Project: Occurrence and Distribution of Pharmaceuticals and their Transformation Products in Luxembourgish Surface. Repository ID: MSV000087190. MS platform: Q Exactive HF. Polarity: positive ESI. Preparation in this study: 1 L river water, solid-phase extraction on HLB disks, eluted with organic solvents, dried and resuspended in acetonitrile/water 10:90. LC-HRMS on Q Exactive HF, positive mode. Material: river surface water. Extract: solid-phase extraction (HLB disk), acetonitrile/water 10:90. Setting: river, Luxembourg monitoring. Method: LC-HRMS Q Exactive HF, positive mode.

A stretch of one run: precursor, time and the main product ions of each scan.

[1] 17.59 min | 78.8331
Dominant [over 40%]:
63.9979
Intermediate [10 to 40%]:
61.0109
Minor [up to 10%]:
62.0187

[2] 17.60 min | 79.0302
Dominant [over 40%]:
63.9979
Intermediate [10 to 40%]:
61.0109
Minor [up to 10%]:
62.0187

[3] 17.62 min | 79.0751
Dominant [over 40%]:
63.9979
Intermediate [10 to 40%]:
61.0109
Minor [up to 10%]:
62.0187

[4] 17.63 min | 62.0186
Dominant [over 40%]:
62.0187
Minor [up to 10%]:
59.9667 50.9201 50.9474

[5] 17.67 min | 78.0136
Dominant [over 40%]:
62.9901
Intermediate [10 to 40%]:
63.9979 78.0135 61.0109

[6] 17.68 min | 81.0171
Dominant [over 40%]:
81.0171 65.9937
Intermediate [10 to 40%]:
63.0066
Minor [up to 10%]:
64.0145

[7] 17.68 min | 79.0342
Dominant [over 40%]:
63.9979
Intermediate [10 to 40%]:
61.0108
Minor [up to 10%]:
62.0187

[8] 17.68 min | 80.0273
Dominant [over 40%]:
80.0247
Intermediate [10 to 40%]:
63.9979 65.0012 64.9974 62.0142
Minor [up to 10%]:
62.0103 63.0220 63.0181

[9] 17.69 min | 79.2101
Dominant [over 40%]:
63.9979
Intermediate [10 to 40%]:
61.0108
Minor [up to 10%]:
62.0186

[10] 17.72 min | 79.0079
Dominant [over 40%]:
63.9979
Intermediate [10 to 40%]:
61.0108
Minor [up to 10%]:
62.0187

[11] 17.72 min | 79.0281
Dominant [over 40%]:
63.9979
Intermediate [10 to 40%]:
61.0108
Minor [up to 10%]:
62.0187

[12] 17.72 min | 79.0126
Dominant [over 40%]:
63.9979
Intermediate [10 to 40%]:
61.0108
Minor [up to 10%]:
62.0187

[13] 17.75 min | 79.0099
Dominant [over 40%]:
63.9979
Intermediate [10 to 40%]:
61.0109
Minor [up to 10%]:
62.0187

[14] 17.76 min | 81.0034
Dominant [over 40%]:
65.9937
Intermediate [10 to 40%]:
63.0066
Minor [up to 10%]:
64.0145

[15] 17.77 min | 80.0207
Dominant [over 40%]:
80.0216 63.9979 65.0012 64.9974 62.0142
Intermediate [10 to 40%]:
62.0103 63.0220
Minor [up to 10%]:
63.0181

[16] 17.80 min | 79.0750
Dominant [over 40%]:
63.9979
Intermediate [10 to 40%]:
61.0109
Minor [up to 10%]:
62.0187

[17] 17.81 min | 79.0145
Dominant [over 40%]:
63.9979
Intermediate [10 to 40%]:
61.0108
Minor [up to 10%]:
62.0187

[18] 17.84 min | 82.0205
Dominant [over 40%]:
82.0206
Intermediate [10 to 40%]:
65.9937 66.9971 64.0100
Minor [up to 10%]:
65.0178

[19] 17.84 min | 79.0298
Dominant [over 40%]:
63.9979
Intermediate [10 to 40%]:
61.0109
Minor [up to 10%]:
62.0187

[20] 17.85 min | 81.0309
Dominant [over 40%]:
65.9937
Intermediate [10 to 40%]:
63.0066
Minor [up to 10%]:
64.0145

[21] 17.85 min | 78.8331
Dominant [over 40%]:
63.9979
Intermediate [10 to 40%]:
61.0109
Minor [up to 10%]:
62.0187

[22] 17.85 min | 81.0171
Dominant [over 40%]:
81.0171 65.9937
Intermediate [10 to 40%]:
63.0066
Minor [up to 10%]:
64.0145

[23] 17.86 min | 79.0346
Dominant [over 40%]:
63.9979
Intermediate [10 to 40%]:
61.0109
Minor [up to 10%]:
62.0187

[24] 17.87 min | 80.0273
Dominant [over 40%]:
80.0246
Intermediate [10 to 40%]:
63.9979 65.0012 64.9974 62.0142
Minor [up to 10%]:
62.0103 63.0220 63.0181 53.0389

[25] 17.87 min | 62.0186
Dominant [over 40%]:
62.0187
Minor [up to 10%]:
59.9667

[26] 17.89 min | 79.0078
Dominant [over 40%]:
63.9979
Intermediate [10 to 40%]:
61.0108
Minor [up to 10%]:
62.0187

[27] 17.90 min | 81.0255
Dominant [over 40%]:
65.9937
Intermediate [10 to 40%]:
63.0067
Minor [up to 10%]:
64.0145

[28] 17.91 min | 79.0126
Dominant [over 40%]:
63.9979
Intermediate [10 to 40%]:
61.0109
Minor [up to 10%]:
62.0187

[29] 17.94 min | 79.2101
Dominant [over 40%]:
63.9979
Intermediate [10 to 40%]:
61.0109
Minor [up to 10%]:
62.0187

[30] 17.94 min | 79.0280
Dominant [over 40%]:
63.9979
Intermediate [10 to 40%]:
61.0109
Minor [up to 10%]:
62.0187

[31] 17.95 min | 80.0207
Dominant [over 40%]:
80.0247
Intermediate [10 to 40%]:
80.0214 63.9979 65.0012 64.9974 62.0142
Minor [up to 10%]:
62.0103 63.0220 63.0181 53.0388

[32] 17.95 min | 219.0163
Dominant [over 40%]:
159.0134
Intermediate [10 to 40%]:
144.9977 173.0290 219.0171
Minor [up to 10%]:
130.9819 141.0006 173.1325 159.1171

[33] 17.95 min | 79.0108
Dominant [over 40%]:
63.9979
Intermediate [10 to 40%]:
61.0108
Minor [up to 10%]:
62.0187

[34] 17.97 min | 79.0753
Dominant [over 40%]:
63.9979
Intermediate [10 to 40%]:
61.0108
Minor [up to 10%]:
62.0187

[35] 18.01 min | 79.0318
Dominant [over 40%]:
63.9978
Intermediate [10 to 40%]:
61.0108
Minor [up to 10%]:
62.0186

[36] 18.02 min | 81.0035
Dominant [over 40%]:
65.9937
Intermediate [10 to 40%]:
63.0066
Minor [up to 10%]:
64.0144

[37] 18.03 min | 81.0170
Dominant [over 40%]:
81.0171 65.9937
Intermediate [10 to 40%]:
63.0066
Minor [up to 10%]:
64.0145

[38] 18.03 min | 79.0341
Dominant [over 40%]:
63.9979
Intermediate [10 to 40%]:
61.0108
Minor [up to 10%]:
62.0186

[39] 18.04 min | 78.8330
Dominant [over 40%]:
63.9979
Intermediate [10 to 40%]:
61.0108
Minor [up to 10%]:
62.0187

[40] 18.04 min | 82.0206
Dominant [over 40%]:
82.0206
Intermediate [10 to 40%]:
65.9937 66.9971 64.0100
Minor [up to 10%]:
65.0178

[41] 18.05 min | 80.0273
Dominant [over 40%]:
80.0247
Intermediate [10 to 40%]:
63.9979 65.0011 64.9974 62.0142
Minor [up to 10%]:
62.0103 63.0220 63.0181

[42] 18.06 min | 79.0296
Dominant [over 40%]:
63.9979
Intermediate [10 to 40%]:
61.0109
Minor [up to 10%]:
62.0187

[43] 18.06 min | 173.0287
Dominant [over 40%]:
159.0134
Intermediate [10 to 40%]:
173.0292 144.9977
Minor [up to 10%]:
130.9820 156.9977 131.0858 116.9663 111.0443

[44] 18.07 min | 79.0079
Dominant [over 40%]:
63.9979
Intermediate [10 to 40%]:
61.0108
Minor [up to 10%]:
62.0187

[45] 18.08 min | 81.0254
Dominant [over 40%]:
65.9936
Intermediate [10 to 40%]:
63.0066
Minor [up to 10%]:
64.0144

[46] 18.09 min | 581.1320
Dominant [over 40%]:
581.1317
Minor [up to 10%]:
306.3356 110.0854 213.1254 67.9875 81.9980 84.9370

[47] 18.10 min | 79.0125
Dominant [over 40%]:
63.9979
Intermediate [10 to 40%]:
61.0108
Minor [up to 10%]:
62.0187

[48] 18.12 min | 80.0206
Dominant [over 40%]:
80.0215 63.9979 65.0012 64.9974 62.0142
Intermediate [10 to 40%]:
62.0103 63.0220
Minor [up to 10%]:
63.0181 53.0388

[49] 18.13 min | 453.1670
Dominant [over 40%]:
453.1653
Intermediate [10 to 40%]:
319.1162 171.1384 207.9750 207.9643 334.2353
Minor [up to 10%]:
303.1198 382.1000 81.0702 61.9244 178.9460 107.9301 227.7872 152.9740 260.7315 107.0858 221.8614 121.1016

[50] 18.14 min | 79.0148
Dominant [over 40%]:
63.9979
Intermediate [10 to 40%]:
61.0108
Minor [up to 10%]:
62.0187

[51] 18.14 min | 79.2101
Dominant [over 40%]:
63.9979
Intermediate [10 to 40%]:
61.0108
Minor [up to 10%]:
62.0187

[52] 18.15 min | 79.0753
Dominant [over 40%]:
63.9979
Intermediate [10 to 40%]:
61.0108
Minor [up to 10%]:
62.0187

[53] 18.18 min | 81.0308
Dominant [over 40%]:
65.9937
Intermediate [10 to 40%]:
63.0066
Minor [up to 10%]:
64.0145

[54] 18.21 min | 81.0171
Dominant [over 40%]:
81.0171 65.9937
Intermediate [10 to 40%]:
63.0066
Minor [up to 10%]:
64.0144

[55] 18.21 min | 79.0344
Dominant [over 40%]:
63.9979
Intermediate [10 to 40%]:
61.0108
Minor [up to 10%]:
62.0186

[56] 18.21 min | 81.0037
Dominant [over 40%]:
65.9937
Intermediate [10 to 40%]:
63.0066
Minor [up to 10%]:
64.0145

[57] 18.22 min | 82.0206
Dominant [over 40%]:
82.0206
Intermediate [10 to 40%]:
65.9937 66.9971 64.0100
Minor [up to 10%]:
65.0178

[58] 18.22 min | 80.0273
Dominant [over 40%]:
80.0246
Intermediate [10 to 40%]:
63.9979 65.0012 64.9974 62.0142
Minor [up to 10%]:
62.0103 63.0220 63.0181 53.0388

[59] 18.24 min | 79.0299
Dominant [over 40%]:
63.9979
Intermediate [10 to 40%]:
61.0109
Minor [up to 10%]:
62.0187

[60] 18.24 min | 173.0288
Dominant [over 40%]:
159.0134
Intermediate [10 to 40%]:
173.0293 144.9977
Minor [up to 10%]:
130.9821 156.9978 116.9664 155.0706
